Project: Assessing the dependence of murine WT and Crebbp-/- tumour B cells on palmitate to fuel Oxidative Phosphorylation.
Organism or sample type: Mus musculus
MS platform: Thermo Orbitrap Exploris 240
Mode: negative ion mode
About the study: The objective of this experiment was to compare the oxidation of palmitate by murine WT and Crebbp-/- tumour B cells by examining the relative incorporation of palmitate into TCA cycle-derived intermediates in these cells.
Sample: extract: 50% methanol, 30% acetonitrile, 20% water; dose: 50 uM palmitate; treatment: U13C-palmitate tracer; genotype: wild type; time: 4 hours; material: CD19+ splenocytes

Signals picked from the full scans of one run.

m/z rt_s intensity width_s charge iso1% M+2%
184.109 382 4.2e4 8 - - -
260.918 382 3.7e4 21 - - -
518.849 382 3.4e4 7 - - -
198.934 382 3.3e4 15 - - -
135.030 382 2.7e5 16 - - -
215.033 382 1.8e5 15 - - -
239.004 382 4.4e4 13 - - -
179.056 382 3.3e4 117 - - -
132.946 383 1.4e5 22 - - -
250.050 383 1.1e5 32 - - -
158.040 383 5.7e4 9 - - -
217.030 383 5.7e4 17 - - -
200.932 383 5.1e4 14 - - -
358.912 383 4.5e4 16 - - -
174.077 383 3.7e4 64 - - -
156.043 384 1.4e5 8 - - -
180.067 384 1.0e5 11 - - -
130.889 384 9.4e4 27 - - -
224.040 384 8.5e4 8 - - -
246.049 384 3.4e4 6 - - -
225.044 385 3.4e4 10 - - -
200.951 386 5.1e4 23 - - -
246.066 386 4.1e4 9 - - -
171.832 386 3.6e4 9 - - -
234.931 387 1.9e5 29 - - -
352.064 387 4.6e4 12 - - -
146.082 388 5.0e4 10 - - -
278.938 388 4.5e4 25 - - -
678.330 388 3.4e4 15 - - -
196.075 389 1.3e5 12 - - -
236.928 389 7.8e4 32 - - -
784.150 389 6.4e4 8 - - -
198.072 389 4.7e4 13 - - -
346.891 390 1.1e5 23 1 18 -
136.892 390 1.1e5 29 - - -
290.062 390 5.6e4 4 - - -
152.872 390 3.6e4 17 - - -
254.939 391 1.9e5 27 - - -
111.020 391 1.1e5 8 - - -
74.025 391 1.0e5 9 - - -
498.325 391 6.4e4 18 - - -
730.667 391 3.6e4 10 - - -
552.659 392 3.8e4 14 - - -
642.995 392 3.7e4 11 - - -
801.340 393 6.1e4 13 - - -
659.331 393 4.6e4 13 - - -
463.987 393 4.0e4 18 - - -
781.674 393 3.4e4 7 - - -
676.334 393 3.4e4 8 - - -
235.931 393 3.3e4 24 - - -
678.996 393 3.2e4 16 - - -
197.973 394 1.6e5 21 - - -
356.983 394 7.1e4 15 - - -
330.481 394 7.0e4 15 - - -
123.949 394 5.5e4 20 - - -
783.672 394 5.2e4 8 - - -
517.989 394 5.0e4 17 - - -
331.480 394 4.7e4 19 - - -
840.670 394 4.2e4 11 - - -
604.997 394 4.0e4 5 - - -
106.923 394 3.7e4 16 - - -
199.970 394 3.4e4 19 - - -
198.954 395 6.2e5 26 - - -
695.333 395 1.3e5 14 - - -
696.664 395 8.6e4 17 - - -
498.990 395 7.0e4 17 - - -
497.659 395 5.7e4 11 - - -
642.329 395 5.1e4 10 - - -
623.996 395 4.6e4 13 - - -
782.340 395 4.5e4 10 - - -
800.673 395 4.3e4 14 - - -
500.987 395 4.3e4 16 - - -
460.992 395 3.6e4 15 - - -
252.942 396 4.5e5 27 - - -
197.958 396 1.6e5 26 - - -
251.945 396 1.3e5 27 - - -
96.972 396 1.2e5 14 - - -
836.675 396 9.6e4 12 - - -
783.006 396 9.0e4 11 - - -
145.051 396 8.9e4 20 - - -
253.942 396 8.3e4 28 - - -
355.984 396 6.5e4 17 - - -
697.330 396 6.1e4 15 - - -
676.999 396 5.9e4 9 - - -
692.670 396 5.4e4 11 - - -
835.343 396 5.2e4 12 - - -
409.986 396 5.1e4 17 - - -
768.000 396 4.5e4 7 - - -
174.964 396 4.3e4 22 - - -
659.997 396 4.1e4 9 - - -
407.989 396 4.1e4 13 - - -
461.990 396 3.6e4 12 - - -
211.001 396 2.3e5 9 - - -
695.999 396 1.5e5 13 - - -
838.006 396 1.2e5 13 1 51 86
836.009 396 9.6e4 13 1 53 -
838.672 396 9.5e4 13 - - -
328.484 396 8.4e4 8 - - -
165.021 396 7.8e4 28 - - -
216.965 396 7.5e4 23 - - -
730.003 396 5.8e4 14 - - -
697.995 396 4.9e4 14 - - -
641.664 396 4.0e4 17 - - -
154.087 396 3.9e4 56 - - -
767.335 396 3.9e4 12 - - -
765.338 396 3.4e4 6 - - -
781.008 396 3.4e4 7 - - -
694.002 397 1.2e5 12 - - -
785.669 397 9.6e4 8 - - -
118.993 397 8.1e4 18 - - -
125.946 397 7.4e4 19 - - -
121.033 397 6.7e4 15 - - -
784.337 397 5.9e4 16 - - -
123.048 397 5.8e4 17 - - -
803.337 397 5.7e4 15 - - -
288.877 397 5.7e4 14 - - -
804.002 397 5.2e4 14 - - -
731.333 397 5.2e4 13 - - -
658.666 397 5.1e4 11 - - -
660.663 397 4.8e4 11 - - -
250.976 397 4.6e4 19 - - -
132.030 397 4.4e4 18 - - -
126.031 397 3.9e4 29 - - -
551.993 397 3.6e4 15 - - -
659.057 397 3.4e4 18 - - -
70.946 398 3.8e5 19 - - -
142.973 398 3.4e5 20 - - -
72.943 398 3.3e5 18 - - -
140.976 398 3.3e5 20 - - -
195.976 398 3.0e5 20 - - -
87.973 398 1.8e5 20 - - -
694.667 398 1.4e5 10 - - -
89.970 398 1.1e5 22 - - -
839.338 398 9.1e4 12 - - -
329.483 398 8.6e4 18 - - -
499.656 398 7.9e4 6 - - -
199.954 398 7.9e4 24 - - -
74.940 398 7.4e4 16 - - -
286.880 398 6.8e4 15 - - -
301.983 398 6.7e4 16 - - -
515.992 398 6.3e4 8 - - -
354.986 398 6.2e4 17 - - -
802.005 398 5.8e4 16 - - -
303.980 398 5.6e4 17 - - -
100.971 398 5.2e4 31 - - -
500.322 398 5.2e4 16 - - -
490.489 398 4.5e4 17 - - -
640.998 398 4.4e4 15 - - -
112.015 398 4.3e4 59 - - -
625.993 398 4.1e4 5 - - -
766.004 398 4.0e4 9 - - -
639.667 398 4.0e4 6 - - -
622.997 398 3.8e4 10 3 102 -
677.664 398 3.8e4 11 - - -
357.981 398 3.6e4 13 - - -
171.832 398 3.5e4 11 - - -
87.009 399 6.9e5 32 - - -
117.019 399 6.1e5 17 1 8 -
128.035 399 4.5e5 19 1 7 -
112.986 399 3.1e5 15 - - -
131.035 399 2.1e5 19 - - -
193.979 399 2.1e5 20 - - -
133.052 399 1.9e5 13 - - -
116.035 399 1.8e5 20 - - -
102.020 399 1.8e5 18 - - -
213.077 399 1.5e5 22 - - -
105.019 399 1.3e5 13 - - -
119.035 399 1.3e5 37 - - -
144.970 399 1.2e5 20 - - -
127.015 399 1.1e5 25 - - -
785.003 399 1.0e5 12 - - -
837.341 399 9.9e4 13 - - -
693.336 399 8.9e4 9 - - -
248.979 399 6.6e4 16 - - -
462.989 399 6.5e4 19 - - -
802.671 399 6.1e4 13 - - -
787.000 399 4.5e4 14 - - -
661.329 399 4.4e4 11 - - -
197.093 399 3.9e4 12 - - -
108.920 399 3.6e4 17 - - -
112.999 400 3.6e5 17 - - -
162.982 400 2.4e5 17 - - -
115.040 400 2.2e5 65 - - -
183.082 400 2.0e5 17 - - -
77.016 400 1.4e5 33 - - -
72.993 400 7.7e4 23 - - -
108.029 400 6.2e4 15 - - -
348.888 400 5.5e4 22 - - -
88.004 401 7.0e5 17 1 5 8
92.035 401 2.8e5 36 - - -
90.019 401 2.2e5 23 - - -
378.134 401 1.6e5 7 - - -
128.892 401 1.1e5 5 - - -
146.867 401 6.7e4 27 - - -
144.870 401 6.2e4 6 - - -
146.046 401 5.1e4 18 - - -
307.166 401 4.8e4 44 - - -
110.899 401 4.3e4 29 - - -
246.066 401 3.4e4 6 - - -
132.868 402 5.9e5 4 - - -
311.912 402 4.7e5 6 - - -
89.024 402 3.8e5 84 - - -
134.865 402 2.6e5 4 - - -
406.902 402 1.8e5 5 - - -
134.866 402 1.4e5 6 - - -
440.872 402 1.1e5 4 - - -
174.947 402 1.1e5 5 - - -
308.010 402 1.0e5 6 - - -
257.925 402 1.0e5 6 - - -
434.893 402 8.3e4 5 - - -
193.013 402 6.7e4 5 - - -
207.072 402 5.5e4 6 - - -
198.077 402 4.7e4 100 - - -
414.876 402 4.7e4 6 - - -
103.040 402 4.5e4 46 - - -
222.080 402 4.1e4 30 - - -
239.004 402 3.6e4 7 - - -
144.067 402 3.5e4 38 - - -
167.071 402 3.2e4 19 - - -
304.016 403 6.1e5 6 1 7 70
287.912 403 3.9e5 9 - - -
457.145 403 3.8e5 9 1 17 41
336.898 403 3.4e5 6 1 26 -
157.037 403 3.4e5 5 - - -
363.971 403 2.9e5 6 - - -
515.104 403 2.7e5 7 - - -
361.974 403 2.2e5 6 - - -
74.025 403 1.8e5 12 - - -
390.885 403 1.8e5 5 1 29 40
333.916 403 1.7e5 5 - - -
129.056 403 1.6e5 52 - - -
421.930 403 1.4e5 5 - - -
233.924 403 1.1e5 9 - - -
215.092 403 1.1e5 17 - - -
335.902 403 1.1e5 5 - - -
188.093 403 1.1e5 6 - - -
575.059 403 1.1e5 6 - - -
419.933 403 8.3e4 5 - - -
365.968 403 7.9e4 6 - - -
319.990 403 7.0e4 5 - - -
190.036 403 6.3e4 10 - - -
423.927 403 6.2e4 5 - - -
150.887 403 5.9e4 5 - - -
167.021 403 5.3e4 6 - - -
332.923 403 4.9e4 5 - - -
158.082 403 4.9e4 28 - - -
152.884 403 4.8e4 6 - - -
728.188 403 4.5e4 6 - - -
786.147 403 4.3e4 5 - - -
169.087 403 3.9e4 72 - - -
227.165 403 3.7e4 46 - - -
213.150 403 3.6e4 79 - - -
137.024 403 3.6e4 19 - - -
379.945 403 3.4e4 4 - - -
237.124 404 6.9e5 87 1 15 -
417.180 404 4.9e5 7 1 18 37
135.030 404 2.4e5 14 - - -
157.051 404 2.3e5 108 - - -
517.100 404 2.3e5 7 1 16 23
173.009 404 2.2e5 15 - - -
130.957 404 2.2e5 6 - - -
212.928 404 2.2e5 6 - - -
226.012 404 2.2e5 5 - - -
238.108 404 2.1e5 145 - - -
215.056 404 1.8e5 40 - - -
364.889 404 1.7e5 7 - - -
289.909 404 1.3e5 7 - - -
310.130 404 1.2e5 9 - - -
242.103 404 1.2e5 7 - - -
573.062 404 1.1e5 6 - - -
273.101 404 1.1e5 6 - - -
243.087 404 1.1e5 20 - - -
290.906 404 1.0e5 6 - - -
366.886 404 1.0e5 6 - - -
294.993 404 1.0e5 7 - - -
668.233 404 9.5e4 9 1 34 -
132.954 404 9.1e4 6 - - -
270.898 404 8.1e4 8 - - -
234.921 404 7.9e4 8 - - -
329.153 404 6.1e4 6 - - -
311.114 404 5.9e4 12 - - -
422.159 404 5.7e4 6 - - -
244.023 404 5.0e4 8 - - -
254.103 404 4.6e4 13 - - -
170.046 404 4.5e4 51 - - -
241.072 404 4.0e4 69 - - -
88.012 404 3.9e4 19 - - -
126.020 404 3.5e4 74 - - -
227.129 404 3.3e4 76 - - -
217.108 404 3.2e4 6 - - -
285.045 405 3.5e5 7 - - -
268.901 405 1.8e5 9 - - -
140.072 405 1.4e5 100 - - -
187.061 405 1.3e5 109 - - -
111.009 405 1.1e5 43 - - -
293.176 405 8.5e4 43 - - -
226.108 405 8.5e4 35 - - -
307.067 405 8.5e4 6 - - -
328.169 405 7.1e4 7 - - -
216.088 405 6.9e4 8 - - -
189.077 405 6.6e4 12 - - -
386.182 405 6.4e4 86 - - -
244.119 405 5.6e4 37 - - -
82.954 405 5.1e4 8 - - -
199.061 405 5.1e4 111 - - -
372.971 405 4.8e4 12 - - -
366.016 405 4.1e4 8 - - -
154.051 405 4.0e4 47 - - -
208.986 406 2.7e5 14 - - -
184.062 406 1.9e5 59 - - -
210.983 406 1.0e5 12 - - -
168.836 406 8.0e4 15 - - -
173.082 406 7.4e4 31 - - -
456.131 406 7.2e4 7 - - -
173.829 406 6.3e4 11 - - -
726.192 406 6.1e4 7 - - -
172.062 406 5.3e4 27 - - -
181.062 406 5.2e4 17 - - -
117.056 406 4.3e4 46 - - -
363.023 407 1.4e5 20 - - -
228.009 407 9.0e4 13 - - -
542.007 407 5.3e4 6 - - -
140.035 407 4.5e4 28 - - -
107.050 407 3.3e4 42 - - -
371.137 408 4.7e4 7 - - -
269.103 408 4.1e4 138 - - -
135.895 408 3.8e4 6 - - -
142.999 408 3.3e4 35 - - -
224.013 408 3.7e5 10 - - -
167.837 408 3.6e5 11 - - -
169.834 408 3.1e5 11 - - -
99.009 408 1.9e5 44 - - -
171.832 408 1.2e5 9 - - -
300.026 408 4.6e4 48 - - -
281.972 408 4.4e4 5 - - -
174.829 408 4.1e4 9 - - -
437.097 408 3.5e4 9 - - -
118.041 408 3.3e4 20 - - -
203.082 409 4.0e5 4 - - -
170.833 409 1.5e5 14 - - -
220.049 409 1.1e5 7 - - -
126.905 409 1.0e5 142 - - -
264.005 409 9.8e4 8 - - -
172.830 409 8.5e4 15 - - -
179.035 409 7.1e4 32 - - -
102.038 409 7.1e4 159 - - -
213.113 409 6.1e4 15 - - -
74.962 409 6.1e4 11 - - -
168.059 409 5.5e4 33 - - -
316.880 409 5.4e4 6 - - -
97.030 409 4.7e4 125 - - -
78.919 409 4.3e4 38 - - -
239.030 409 4.2e4 6 - - -
156.030 409 4.2e4 20 - - -
195.997 409 4.0e4 126 - - -
394.857 409 3.7e4 6 - - -
344.978 409 3.6e4 29 - - -
141.056 409 3.4e4 84 - - -
362.026 409 3.4e4 20 - - -
346.056 409 3.4e4 39 - - -
172.958 410 6.2e5 10 - - -
435.101 410 6.9e4 10 - - -
227.056 410 3.6e4 19 - - -
212.093 410 3.5e4 156 - - -
171.832 411 7.1e4 4 - - -
392.160 411 6.1e4 17 - - -
379.138 411 5.2e4 29 - - -
203.054 412 6.0e4 19 - - -
115.007 412 3.2e4 85 - - -
166.050 413 6.0e4 34 - - -
150.112 413 4.1e4 40 - - -
171.832 415 6.9e4 5 - - -
116.072 415 4.9e4 156 - - -
165.058 416 8.9e4 6 - - -
167.054 416 6.1e4 26 - - -
178.072 416 4.8e4 15 - - -
282.995 416 4.4e4 180 - - -
166.061 416 3.5e4 22 - - -
168.050 417 3.2e5 37 - - -
302.055 417 5.0e4 9 - - -
172.000 417 3.7e4 38 - - -
356.101 417 3.4e4 24 - - -
217.066 417 3.4e4 86 - - -
632.256 418 1.0e5 26 - - -
224.093 418 5.2e4 88 - - -
137.987 418 3.2e4 46 - - -
250.037 419 1.9e5 28 - - -
399.124 419 5.8e4 26 - - -
284.024 419 3.7e4 24 - - -
228.932 419 3.6e4 23 - - -
290.029 420 1.1e5 27 - - -
491.991 420 6.1e4 26 - - -
166.051 420 5.6e4 18 - - -
351.177 420 5.5e4 13 - - -
156.943 420 3.5e4 22 - - -
569.968 421 3.8e4 22 - - -
654.239 421 3.3e4 24 - - -
421.168 421 1.3e5 28 - - -
288.058 421 7.6e4 29 - - -
366.035 421 6.3e4 28 - - -
